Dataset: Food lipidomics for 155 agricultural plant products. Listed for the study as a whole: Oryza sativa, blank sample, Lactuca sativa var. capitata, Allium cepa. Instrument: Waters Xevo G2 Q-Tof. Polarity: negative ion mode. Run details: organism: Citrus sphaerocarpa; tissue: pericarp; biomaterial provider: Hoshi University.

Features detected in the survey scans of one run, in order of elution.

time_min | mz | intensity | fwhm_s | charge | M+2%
10.09 | 322.714 | 3.7e2 | 3 | - | -
10.09 | 191.022 | 2.9e2 | 2 | - | -
10.09 | 697.489 | 2.1e2 | 2 | - | -
10.09 | 243.953 | 1.5e2 | 4 | - | -
10.09 | 133.014 | 1.6e2 | 3 | - | -
10.10 | 144.882 | 5.5e2 | 3 | - | -
10.10 | 130.038 | 1.8e2 | 3 | - | -
10.11 | 695.450 | 4.2e2 | 2 | - | -
10.11 | 299.208 | 5.9e2 | 2 | - | -
10.12 | 697.481 | 3.4e2 | 2 | - | -
10.12 | 171.946 | 2.0e2 | 2 | - | -
10.13 | 694.450 | 1.3e2 | 2 | - | -
10.13 | 123.056 | 1.3e2 | 3 | - | -
10.14 | 672.466 | 2.6e2 | 1 | 1 | -
10.14 | 320.713 | 3.2e2 | 2 | - | -
10.14 | 101.932 | 1.8e2 | 2 | - | -
10.15 | 150.065 | 1.6e2 | 3 | - | -
10.15 | 219.842 | 3.7e2 | 2 | - | -
10.16 | 201.960 | 2.2e2 | 3 | - | -
10.16 | 324.716 | 2.1e2 | 2 | - | -
10.16 | 106.041 | 1.8e2 | 2 | - | -
10.16 | 695.465 | 3.9e2 | 2 | - | -
10.16 | 136.053 | 1.8e2 | 2 | - | -
10.16 | 221.838 | 1.9e2 | 1 | - | -
10.17 | 159.981 | 1.6e2 | 4 | - | -
10.18 | 191.018 | 4.6e2 | 3 | - | -
10.18 | 106.036 | 1.5e2 | 2 | - | -
10.18 | 123.057 | 2.9e2 | 1 | - | -
10.18 | 696.456 | 2.8e2 | 3 | - | -
10.18 | 187.943 | 2.4e2 | 1 | - | -
10.19 | 144.881 | 4.0e2 | 3 | - | -
10.19 | 142.883 | 3.9e2 | 2 | - | -
10.19 | 320.720 | 3.7e2 | 2 | - | -
10.19 | 119.948 | 2.2e2 | 3 | - | -
10.19 | 130.043 | 1.9e2 | 3 | - | -
10.19 | 195.812 | 1.7e2 | 2 | - | -
10.20 | 134.031 | 1.5e2 | 3 | - | -
10.20 | 299.205 | 6.0e2 | 2 | - | -
10.20 | 693.453 | 1.9e2 | 3 | - | -
10.20 | 344.190 | 1.3e2 | 2 | - | -
10.21 | 101.937 | 4.2e2 | 2 | - | -
10.21 | 697.491 | 2.2e2 | 2 | - | -
10.21 | 130.992 | 1.3e2 | 3 | - | -
10.22 | 162.897 | 1.9e2 | 2 | - | -
10.22 | 319.219 | 1.7e2 | 2 | - | -
10.22 | 159.975 | 4.2e2 | 2 | - | -
10.22 | 219.847 | 2.3e2 | 2 | - | -
10.23 | 299.199 | 5.0e2 | 4 | - | -
10.23 | 671.466 | 3.9e2 | 6 | - | -
10.23 | 320.719 | 3.1e2 | 2 | - | -
10.23 | 148.052 | 2.0e2 | 3 | - | -
10.24 | 111.007 | 2.1e2 | 3 | - | -
10.25 | 322.711 | 4.4e2 | 2 | - | -
10.25 | 670.455 | 3.3e2 | 3 | - | -
10.25 | 144.886 | 2.1e2 | 2 | - | -
10.26 | 109.042 | 6.1e2 | 3 | - | -
10.26 | 219.844 | 3.8e2 | 1 | - | -
10.26 | 231.935 | 2.0e2 | 5 | - | -
10.26 | 101.930 | 1.7e2 | 2 | - | -
10.26 | 107.025 | 2.0e2 | 1 | - | -
10.26 | 182.836 | 1.3e2 | 2 | - | -
10.27 | 695.462 | 3.0e2 | 1 | - | -
10.27 | 300.201 | 2.9e2 | 2 | - | -
10.27 | 221.843 | 2.7e2 | 2 | - | -
10.27 | 199.800 | 2.9e2 | 2 | - | -
10.27 | 106.040 | 2.0e2 | 3 | - | -
10.27 | 321.906 | 1.7e2 | 2 | - | -
10.28 | 191.020 | 5.9e2 | 3 | - | -
10.28 | 134.036 | 2.0e2 | 3 | - | -
10.29 | 320.707 | 4.2e2 | 2 | - | -
10.29 | 127.051 | 1.7e2 | 4 | - | -
10.29 | 693.442 | 3.8e2 | 2 | - | -
10.30 | 195.813 | 2.4e2 | 4 | - | -
10.30 | 134.894 | 2.1e2 | 4 | - | -
10.31 | 144.880 | 3.6e2 | 2 | - | -
10.32 | 672.474 | 2.0e2 | 4 | - | -
10.32 | 111.007 | 1.9e2 | 1 | - | -
10.32 | 101.936 | 2.9e2 | 2 | - | -
10.33 | 109.036 | 3.9e2 | 2 | - | -
10.34 | 695.467 | 4.8e2 | 3 | - | -
10.34 | 159.977 | 2.8e2 | 1 | - | -
10.34 | 123.059 | 2.5e2 | 1 | - | -
10.34 | 133.015 | 2.2e2 | 2 | - | -
10.34 | 221.843 | 2.0e2 | 3 | - | -
10.35 | 148.052 | 1.3e2 | 2 | - | -
10.35 | 107.023 | 2.3e2 | 2 | - | -
10.36 | 134.038 | 1.8e2 | 2 | - | -
10.36 | 182.841 | 1.4e2 | 3 | - | -
10.36 | 318.711 | 1.3e2 | 2 | - | -
10.37 | 322.711 | 4.5e2 | 3 | - | -
10.37 | 142.878 | 1.8e2 | 2 | - | -
10.37 | 106.039 | 1.3e2 | 2 | - | -
10.38 | 146.969 | 5.1e2 | 3 | - | -
10.38 | 191.027 | 2.1e2 | 2 | - | -
10.38 | 255.819 | 2.0e2 | 1 | - | -
10.38 | 187.938 | 1.8e2 | 3 | - | -
10.38 | 144.882 | 4.7e2 | 2 | - | -
10.39 | 320.719 | 4.8e2 | 4 | - | -
10.39 | 671.463 | 4.7e2 | 7 | - | -
10.39 | 231.940 | 2.5e2 | 2 | - | -
10.39 | 195.812 | 2.3e2 | 3 | - | -
10.39 | 101.931 | 1.6e2 | 2 | - | -
10.39 | 322.717 | 4.1e2 | 7 | - | -
10.39 | 324.716 | 2.6e2 | 3 | - | -
10.39 | 243.951 | 2.0e2 | 2 | - | -
10.40 | 123.057 | 1.9e2 | 4 | - | -
10.41 | 133.014 | 2.0e2 | 2 | - | -
10.41 | 182.835 | 1.8e2 | 4 | - | -
10.41 | 169.878 | 2.1e2 | 3 | - | -
10.41 | 146.965 | 3.8e2 | 2 | - | -
10.41 | 106.041 | 2.1e2 | 3 | - | -
10.42 | 191.023 | 3.7e2 | 2 | - | -
10.42 | 124.050 | 2.5e2 | 1 | - | -
10.43 | 243.899 | 1.8e2 | 1 | - | -
10.43 | 111.012 | 1.3e2 | 2 | - | -
10.44 | 109.042 | 6.2e2 | 3 | - | -
10.44 | 669.450 | 4.0e2 | 3 | - | -
10.44 | 673.480 | 1.5e2 | 4 | - | -
10.44 | 146.879 | 2.0e2 | 3 | - | -
10.44 | 136.054 | 1.5e2 | 3 | - | -
10.46 | 255.825 | 2.1e2 | 2 | - | -
10.46 | 243.895 | 1.8e2 | 2 | - | -
10.46 | 159.978 | 1.7e2 | 5 | - | -
10.47 | 191.015 | 5.9e2 | 1 | - | -
10.47 | 162.839 | 1.4e2 | 2 | - | -
10.48 | 195.811 | 5.2e2 | 1 | - | -
10.48 | 221.845 | 2.2e2 | 1 | - | -
10.48 | 157.931 | 1.9e2 | 3 | - | -
10.48 | 671.461 | 5.1e2 | 3 | - | -
10.48 | 299.199 | 4.7e2 | 2 | - | -
10.48 | 137.033 | 2.2e2 | 3 | - | -
10.49 | 219.846 | 2.4e2 | 3 | - | -
10.49 | 111.010 | 1.8e2 | 4 | - | -
10.50 | 124.050 | 2.2e2 | 2 | - | -
10.50 | 319.225 | 1.6e2 | 3 | - | -
10.50 | 199.809 | 1.3e2 | 2 | - | -
10.50 | 142.879 | 2.1e2 | 2 | - | -
10.51 | 123.056 | 2.1e2 | 2 | - | -
10.51 | 318.715 | 1.8e2 | 2 | - | -
10.51 | 344.189 | 1.6e2 | 3 | - | -
10.51 | 672.474 | 2.2e2 | 2 | - | -
10.52 | 324.712 | 2.3e2 | 5 | - | -
10.52 | 159.979 | 3.0e2 | 3 | - | -
10.52 | 146.877 | 1.7e2 | 2 | - | -
10.52 | 288.755 | 1.3e2 | 2 | - | -
10.53 | 695.469 | 3.2e2 | 5 | - | -
10.53 | 134.035 | 1.7e2 | 3 | - | -
10.53 | 243.900 | 1.9e2 | 1 | - | -
10.53 | 101.932 | 1.7e2 | 4 | - | -
10.53 | 671.457 | 3.9e2 | 3 | - | -
10.53 | 197.809 | 3.2e2 | 3 | - | -
10.53 | 243.956 | 1.6e2 | 3 | - | -
10.54 | 146.967 | 3.9e2 | 2 | - | -
10.54 | 134.893 | 1.7e2 | 2 | - | -
10.54 | 162.841 | 1.4e2 | 3 | - | -
10.55 | 148.051 | 4.1e2 | 1 | - | -
10.55 | 255.823 | 1.5e2 | 3 | - | -
10.56 | 134.040 | 2.0e2 | 1 | - | -
10.56 | 243.949 | 1.4e2 | 2 | - | -
10.56 | 139.008 | 1.3e2 | 2 | - | -
10.56 | 322.714 | 5.4e2 | 3 | - | -
10.56 | 142.883 | 3.4e2 | 4 | - | -
10.56 | 286.755 | 2.5e2 | 2 | - | -
10.57 | 101.938 | 1.6e2 | 2 | - | -
10.57 | 320.715 | 3.1e2 | 2 | - | -
10.57 | 669.453 | 2.5e2 | 2 | - | -
10.57 | 344.188 | 1.6e2 | 2 | - | -
10.57 | 300.206 | 1.3e2 | 2 | - | -
10.58 | 219.844 | 3.0e2 | 3 | - | -
10.58 | 109.043 | 4.7e2 | 3 | - | -
10.58 | 221.840 | 3.2e2 | 5 | - | -
10.58 | 182.835 | 1.8e2 | 2 | - | -
10.59 | 695.461 | 5.2e2 | 2 | - | -
10.59 | 144.880 | 3.4e2 | 4 | - | -
10.59 | 101.932 | 2.8e2 | 2 | - | -
10.59 | 257.819 | 1.3e2 | 2 | - | -
10.59 | 187.942 | 1.2e2 | 2 | - | -
10.60 | 146.969 | 3.0e2 | 2 | - | -
10.60 | 485.290 | 1.9e2 | 1 | - | -
10.60 | 693.450 | 1.7e2 | 3 | - | -
10.60 | 134.034 | 1.3e2 | 2 | - | -
10.60 | 187.939 | 2.9e2 | 4 | - | -
10.60 | 157.049 | 2.0e2 | 2 | - | -
10.60 | 319.234 | 1.7e2 | 2 | - | -
10.60 | 107.024 | 1.5e2 | 2 | - | -
10.60 | 139.005 | 1.4e2 | 2 | - | -
10.60 | 137.010 | 2.5e2 | 2 | - | -
10.61 | 159.973 | 4.2e2 | 1 | - | -
10.61 | 672.470 | 3.0e2 | 1 | - | -
10.62 | 219.848 | 2.3e2 | 2 | - | -
10.63 | 257.823 | 2.1e2 | 4 | - | -
10.63 | 136.050 | 1.3e2 | 3 | - | -
10.63 | 146.963 | 4.1e2 | 3 | - | -
10.63 | 286.756 | 1.6e2 | 2 | - | -
10.64 | 142.883 | 2.6e2 | 6 | - | -
10.64 | 187.947 | 2.5e2 | 2 | - | -
10.65 | 671.466 | 5.6e2 | 14 | - | -
10.65 | 191.016 | 3.2e2 | 1 | - | -
10.65 | 221.845 | 2.1e2 | 1 | - | -
10.65 | 195.808 | 1.9e2 | 4 | - | -
10.65 | 695.469 | 2.9e2 | 3 | - | -
10.65 | 146.877 | 1.4e2 | 2 | - | -
10.66 | 320.715 | 3.7e2 | 7 | - | -
10.66 | 144.925 | 1.5e2 | 2 | - | -
10.67 | 197.809 | 2.2e2 | 3 | - | -
10.67 | 195.812 | 3.4e2 | 4 | - | -
10.68 | 159.974 | 2.5e2 | 1 | - | -
10.68 | 106.041 | 2.3e2 | 3 | - | -
10.68 | 180.860 | 1.8e2 | 2 | - | -
10.68 | 299.202 | 4.9e2 | 3 | - | -
10.68 | 191.020 | 3.0e2 | 4 | - | -
10.68 | 119.947 | 2.6e2 | 1 | - | -
10.68 | 669.456 | 1.9e2 | 1 | - | -
10.69 | 107.025 | 2.2e2 | 2 | - | -
10.69 | 133.014 | 1.8e2 | 2 | - | -
10.69 | 138.029 | 1.8e2 | 3 | - | -
10.70 | 322.715 | 3.6e2 | 7 | - | -
10.70 | 146.968 | 4.6e2 | 3 | - | -
10.70 | 324.711 | 2.2e2 | 3 | - | -
10.70 | 187.942 | 1.5e2 | 2 | - | -
10.71 | 144.884 | 4.2e2 | 7 | - | -
10.71 | 300.204 | 3.9e2 | 2 | - | -
10.71 | 672.467 | 2.4e2 | 2 | - | -
10.71 | 159.983 | 1.7e2 | 2 | - | -
10.72 | 124.054 | 1.3e2 | 2 | - | -
10.73 | 243.898 | 3.1e2 | 2 | - | -
10.73 | 758.473 | 1.5e2 | 3 | - | -
10.73 | 171.949 | 1.3e2 | 3 | - | -
10.74 | 106.040 | 2.0e2 | 3 | - | -
10.75 | 111.009 | 1.7e2 | 4 | - | -
10.75 | 226.904 | 1.3e2 | 2 | - | -
10.75 | 191.021 | 2.9e2 | 2 | - | -
10.75 | 148.052 | 2.8e2 | 1 | - | -
10.76 | 322.716 | 4.2e2 | 4 | - | -
10.76 | 221.835 | 2.1e2 | 2 | - | -
10.77 | 219.848 | 4.3e2 | 1 | - | -
10.78 | 144.879 | 4.1e2 | 1 | - | -
10.78 | 109.039 | 5.3e2 | 6 | - | -
10.78 | 134.038 | 2.1e2 | 2 | - | -
10.78 | 142.880 | 2.1e2 | 4 | - | -
10.78 | 137.026 | 1.7e2 | 2 | - | -
10.78 | 130.038 | 2.6e2 | 1 | - | -
10.78 | 693.450 | 2.4e2 | 2 | - | -
10.79 | 243.951 | 2.2e2 | 2 | - | -
10.80 | 671.461 | 4.9e2 | 3 | - | -
10.80 | 111.006 | 1.8e2 | 3 | - | -
10.80 | 121.039 | 1.6e2 | 3 | - | -
10.80 | 120.059 | 1.3e2 | 2 | - | -
10.81 | 257.818 | 1.8e2 | 2 | - | -
10.82 | 197.809 | 3.3e2 | 9 | - | -
10.82 | 187.940 | 2.9e2 | 2 | - | -
10.82 | 123.056 | 2.2e2 | 2 | - | -
10.82 | 195.810 | 2.8e2 | 3 | - | -
10.83 | 182.836 | 1.3e2 | 3 | - | -
10.83 | 142.886 | 5.0e2 | 2 | - | -
10.83 | 125.034 | 1.6e2 | 1 | - | -
10.83 | 698.479 | 1.3e2 | 1 | - | -
10.84 | 111.011 | 1.3e2 | 2 | - | -
10.84 | 162.891 | 2.0e2 | 5 | - | -
10.84 | 106.042 | 1.6e2 | 2 | - | -
10.85 | 673.485 | 4.3e2 | 2 | - | -
10.85 | 318.723 | 2.5e2 | 3 | - | -
10.85 | 199.809 | 1.6e2 | 4 | - | -
10.86 | 142.882 | 3.1e2 | 1 | - | -
10.86 | 319.223 | 2.0e2 | 3 | - | -
10.86 | 195.805 | 1.3e2 | 2 | - | -
10.86 | 182.839 | 3.2e2 | 1 | - | -
10.87 | 322.716 | 4.3e2 | 2 | - | -
10.87 | 106.037 | 1.9e2 | 2 | - | -
10.87 | 159.979 | 1.3e2 | 2 | - | -
10.87 | 672.464 | 2.5e2 | 2 | - | -
10.87 | 146.967 | 3.8e2 | 4 | - | -
10.87 | 696.466 | 1.4e2 | 3 | - | -
10.88 | 134.897 | 1.6e2 | 2 | - | -
10.88 | 243.950 | 3.7e2 | 3 | - | -
10.88 | 243.895 | 1.7e2 | 2 | - | -
10.89 | 187.942 | 2.7e2 | 2 | - | -
10.89 | 255.826 | 1.6e2 | 3 | - | -
10.89 | 191.022 | 3.7e2 | 4 | - | -
10.89 | 199.801 | 2.3e2 | 1 | - | -
10.89 | 231.931 | 1.3e2 | 2 | - | -
10.89 | 299.198 | 6.3e2 | 2 | - | -
10.89 | 112.999 | 1.8e2 | 3 | - | -
10.89 | 670.462 | 1.3e2 | 2 | - | -
10.90 | 107.023 | 1.4e2 | 3 | - | -
10.91 | 109.038 | 4.6e2 | 2 | - | -
10.91 | 693.446 | 1.5e2 | 2 | - | -
10.92 | 123.057 | 2.3e2 | 1 | - | -
10.92 | 243.951 | 1.5e2 | 3 | - | -
10.93 | 671.465 | 4.9e2 | 6 | - | -
10.93 | 319.229 | 2.1e2 | 2 | - | -
10.93 | 159.979 | 1.3e2 | 2 | - | -
10.93 | 322.704 | 2.3e2 | 1 | - | -
10.94 | 106.041 | 1.4e2 | 2 | - | -
10.94 | 219.845 | 4.6e2 | 1 | - | -
10.95 | 672.462 | 2.6e2 | 2 | - | -
10.96 | 146.964 | 4.2e2 | 3 | - | -
10.97 | 322.713 | 3.6e2 | 3 | - | -
10.97 | 139.010 | 2.8e2 | 3 | - | -
10.97 | 669.450 | 2.7e2 | 3 | - | -
10.97 | 182.837 | 2.0e2 | 3 | - | -
10.97 | 197.803 | 2.5e2 | 2 | - | -
10.98 | 695.448 | 3.7e2 | 1 | - | -
10.98 | 144.882 | 3.0e2 | 2 | - | -
10.98 | 697.475 | 3.7e2 | 2 | - | -
10.98 | 106.042 | 1.9e2 | 2 | - | -
10.98 | 127.049 | 1.5e2 | 2 | - | -
10.99 | 134.037 | 2.6e2 | 3 | - | -
11.00 | 672.482 | 2.4e2 | 3 | - | -
11.00 | 139.008 | 2.1e2 | 2 | - | -
11.01 | 144.878 | 2.4e2 | 1 | - | -
11.01 | 243.951 | 4.3e2 | 1 | - | -
11.02 | 195.804 | 1.4e2 | 2 | - | -
11.02 | 182.834 | 1.6e2 | 1 | - | -
11.02 | 106.040 | 1.3e2 | 2 | - | -
11.03 | 669.446 | 4.9e2 | 1 | - | -
11.03 | 111.009 | 1.8e2 | 1 | - | -
11.03 | 672.472 | 2.2e2 | 3 | - | -
11.04 | 199.805 | 1.7e2 | 3 | - | -
11.04 | 109.041 | 6.1e2 | 4 | - | -
11.04 | 324.714 | 2.0e2 | 2 | - | -
11.04 | 319.232 | 1.8e2 | 3 | - | -
11.04 | 300.201 | 1.4e2 | 2 | - | -
11.04 | 159.976 | 2.2e2 | 3 | - | -
11.05 | 219.849 | 3.6e2 | 4 | - | -
11.05 | 121.043 | 2.6e2 | 2 | - | -
11.05 | 696.478 | 1.7e2 | 2 | - | -
11.05 | 693.453 | 1.3e2 | 2 | - | -
11.06 | 133.011 | 1.8e2 | 2 | - | -
11.07 | 187.941 | 2.1e2 | 2 | - | -
11.07 | 148.050 | 1.7e2 | 5 | - | -
11.08 | 671.453 | 4.9e2 | 2 | - | -
11.08 | 146.877 | 1.7e2 | 2 | - | -
11.09 | 124.050 | 2.6e2 | 2 | - | -
11.09 | 320.720 | 4.6e2 | 7 | - | -
11.09 | 671.467 | 3.6e2 | 2 | - | -
11.09 | 231.930 | 1.7e2 | 2 | - | -
11.10 | 146.965 | 5.3e2 | 3 | - | -
11.10 | 672.459 | 3.2e2 | 1 | - | -
11.10 | 197.808 | 3.0e2 | 2 | - | -
11.10 | 318.717 | 1.6e2 | 2 | - | -
11.10 | 148.054 | 2.8e2 | 2 | - | -
11.10 | 111.008 | 1.4e2 | 2 | - | -
11.10 | 106.044 | 1.4e2 | 2 | - | -
11.11 | 187.941 | 3.0e2 | 2 | - | -
11.11 | 195.815 | 2.5e2 | 2 | - | -
11.12 | 191.020 | 4.7e2 | 4 | - | -
11.12 | 695.472 | 6.2e2 | 1 | - | -
11.12 | 109.040 | 5.6e2 | 3 | - | -
11.12 | 171.067 | 1.5e2 | 3 | - | -
11.13 | 146.968 | 2.9e2 | 4 | - | -
11.13 | 144.879 | 2.9e2 | 2 | - | -
11.13 | 182.840 | 1.8e2 | 3 | - | -
11.14 | 106.041 | 1.4e2 | 4 | - | -
11.14 | 107.023 | 1.2e2 | 2 | - | -
11.14 | 158.973 | 5.0e2 | 1 | - | -
11.14 | 697.486 | 1.6e2 | 2 | - | -
11.14 | 123.058 | 3.0e2 | 1 | - | -
11.15 | 243.956 | 1.6e2 | 2 | - | -
11.15 | 324.706 | 1.5e2 | 4 | - | -
11.15 | 257.812 | 1.4e2 | 2 | - | -
11.15 | 111.010 | 1.3e2 | 3 | - | -
11.16 | 219.845 | 3.0e2 | 2 | - | -
11.16 | 130.042 | 2.0e2 | 2 | - | -
11.16 | 127.048 | 1.8e2 | 3 | - | -
11.16 | 243.899 | 1.7e2 | 4 | - | -
11.16 | 101.934 | 1.4e2 | 3 | - | -
11.17 | 134.895 | 1.5e2 | 2 | - | -
11.18 | 322.712 | 3.8e2 | 4 | - | -
11.18 | 695.462 | 4.4e2 | 6 | - | -
11.18 | 320.720 | 3.4e2 | 2 | - | -
11.19 | 146.963 | 5.0e2 | 2 | - | -
11.19 | 320.715 | 3.9e2 | 2 | - | -
11.19 | 157.047 | 2.0e2 | 1 | - | -
11.20 | 243.952 | 3.2e2 | 1 | - | -
11.20 | 672.481 | 2.0e2 | 2 | - | -
11.20 | 187.937 | 1.6e2 | 2 | - | -
11.21 | 109.037 | 3.4e2 | 1 | - | -
11.22 | 669.457 | 2.7e2 | 2 | - | -
11.23 | 109.043 | 4.9e2 | 4 | - | -
11.23 | 299.197 | 4.0e2 | 3 | - | -
11.23 | 187.947 | 2.7e2 | 1 | - | -
11.23 | 672.460 | 2.5e2 | 2 | - | -
11.23 | 137.022 | 1.4e2 | 1 | - | -
11.24 | 109.040 | 4.9e2 | 5 | - | -
11.24 | 159.984 | 4.5e2 | 1 | - | -
11.24 | 111.009 | 1.3e2 | 2 | - | -
11.24 | 191.020 | 3.8e2 | 3 | - | -
11.25 | 322.713 | 3.2e2 | 2 | - | -
11.25 | 758.462 | 2.8e2 | 2 | - | -
11.26 | 102.930 | 1.8e2 | 1 | - | -
11.26 | 221.845 | 1.4e2 | 3 | - | -
11.27 | 322.719 | 3.0e2 | 2 | - | -
11.27 | 320.716 | 2.7e2 | 2 | - | -
11.27 | 130.995 | 1.8e2 | 1 | - | -
11.27 | 671.471 | 5.1e2 | 8 | - | -
11.27 | 106.039 | 1.9e2 | 6 | - | -
11.27 | 150.067 | 1.4e2 | 3 | - | -
11.28 | 146.879 | 2.6e2 | 1 | - | -
11.28 | 257.822 | 1.4e2 | 2 | - | -
